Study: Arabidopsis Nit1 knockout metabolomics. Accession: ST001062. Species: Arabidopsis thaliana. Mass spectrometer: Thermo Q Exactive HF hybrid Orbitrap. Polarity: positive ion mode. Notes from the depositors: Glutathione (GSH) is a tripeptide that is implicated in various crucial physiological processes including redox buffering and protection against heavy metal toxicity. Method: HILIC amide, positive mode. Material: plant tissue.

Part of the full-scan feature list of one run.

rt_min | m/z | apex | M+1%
6.87 | 123.928 | 2.2e6 | -
6.87 | 291.975 | 2.0e6 | 11
6.88 | 242.061 | 4.7e6 | 8
6.88 | 518.059 | 4.5e6 | 18
6.88 | 86.096 | 4.4e6 | 6
6.88 | 400.146 | 3.6e6 | 17
6.88 | 238.093 | 2.8e6 | 7
6.88 | 438.102 | 2.4e6 | 20
6.88 | 639.976 | 2.0e6 | 22
6.88 | 144.102 | 1.7e6 | 10
6.88 | 79.990 | 1.5e6 | -
6.89 | 204.105 | 1.4e6 | 12
6.91 | 307.079 | 2.1e6 | -
6.94 | 229.066 | 3.6e6 | -
6.94 | 392.074 | 2.5e6 | 14
6.94 | 240.082 | 2.3e6 | -
6.94 | 354.118 | 1.7e6 | 15
6.94 | 430.030 | 1.1e6 | -
6.95 | 201.089 | 1.2e6 | -
6.97 | 196.181 | 3.0e6 | 11
6.97 | 462.766 | 1.6e6 | -
6.97 | 293.849 | 1.4e6 | -
6.99 | 626.693 | 4.4e6 | 10
6.99 | 710.655 | 3.2e6 | -
6.99 | 126.921 | 1.7e6 | -
6.99 | 546.728 | 1.5e6 | -
6.99 | 878.577 | 1.2e6 | 49
6.99 | 376.807 | 7.9e6 | 4
6.99 | 712.653 | 1.9e6 | -
6.99 | 254.043 | 1.8e6 | 14
6.99 | 234.126 | 1.8e6 | -
6.99 | 794.616 | 1.7e6 | -
6.99 | 72.710 | 1.5e6 | -
7.00 | 294.843 | 4.5e6 | -
7.00 | 210.882 | 1.8e6 | -
7.00 | 796.614 | 1.6e6 | -
7.00 | 184.019 | 1.3e6 | 9
7.02 | 188.051 | 1.6e6 | -
7.03 | 150.095 | 4.5e6 | 7
7.03 | 164.093 | 1.1e6 | -
7.03 | 100.076 | 5.3e6 | -
7.03 | 282.178 | 1.6e6 | -
7.03 | 126.137 | 1.6e6 | -
7.04 | 119.090 | 7.5e6 | 7
7.04 | 222.197 | 1.4e6 | -
7.04 | 291.234 | 1.3e6 | -
7.05 | 261.156 | 1.2e6 | 7
7.05 | 217.118 | 1.2e6 | 17
7.06 | 208.014 | 6.9e6 | 5
7.06 | 291.975 | 1.2e6 | -
7.06 | 171.113 | 3.7e6 | 7
7.07 | 130.086 | 1.5e6 | 9
7.07 | 118.065 | 1.5e6 | -
7.08 | 74.096 | 3.9e6 | -
7.08 | 128.146 | 1.7e6 | -
7.09 | 202.126 | 6.0e6 | 11
7.09 | 146.063 | 6.0e6 | -
7.09 | 353.063 | 1.1e6 | 18
7.09 | 62.060 | 1.2e6 | -
7.10 | 392.074 | 7.8e6 | 17
7.10 | 88.076 | 7.5e6 | 5
7.10 | 332.134 | 6.0e6 | 15
7.10 | 146.165 | 4.6e6 | -
7.10 | 207.065 | 4.0e6 | 10
7.10 | 290.064 | 3.0e6 | 9
7.10 | 188.111 | 2.1e6 | -
7.10 | 430.030 | 1.6e6 | 18
7.11 | 194.118 | 1.7e6 | 10
7.12 | 321.095 | 5.5e6 | 12
7.14 | 131.129 | 2.0e6 | 7
7.14 | 267.111 | 1.4e6 | -
7.15 | 88.076 | 7.6e6 | -
7.15 | 342.141 | 2.9e6 | 14
7.15 | 326.145 | 1.8e6 | 13
7.15 | 380.097 | 1.3e6 | 19
7.15 | 307.079 | 1.3e6 | 11
7.15 | 180.088 | 1.2e6 | 8
7.16 | 208.181 | 8.1e6 | 13
7.16 | 129.121 | 7.1e6 | 6
7.17 | 374.145 | 1.6e6 | 16
7.17 | 396.177 | 1.2e6 | 22
7.18 | 252.207 | 6.8e6 | 15
7.18 | 335.074 | 1.9e6 | 13
7.19 | 146.060 | 5.3e6 | 10
7.19 | 325.140 | 3.7e6 | -
7.19 | 793.330 | 3.4e6 | 44
7.19 | 212.059 | 1.2e6 | 4
7.20 | 323.056 | 3.5e6 | 11
7.21 | 576.229 | 5.9e6 | 27
7.21 | 74.097 | 4.1e6 | -
7.21 | 597.158 | 2.1e6 | 24
7.21 | 122.925 | 1.5e6 | -
7.21 | 346.114 | 1.5e6 | -
7.22 | 386.131 | 8.1e6 | 15
7.22 | 224.078 | 6.9e6 | 8
7.22 | 100.076 | 6.4e6 | -
7.22 | 504.043 | 2.0e6 | 17
7.22 | 483.114 | 1.9e6 | 19
7.22 | 541.999 | 1.9e6 | 21
7.22 | 466.087 | 1.4e6 | -
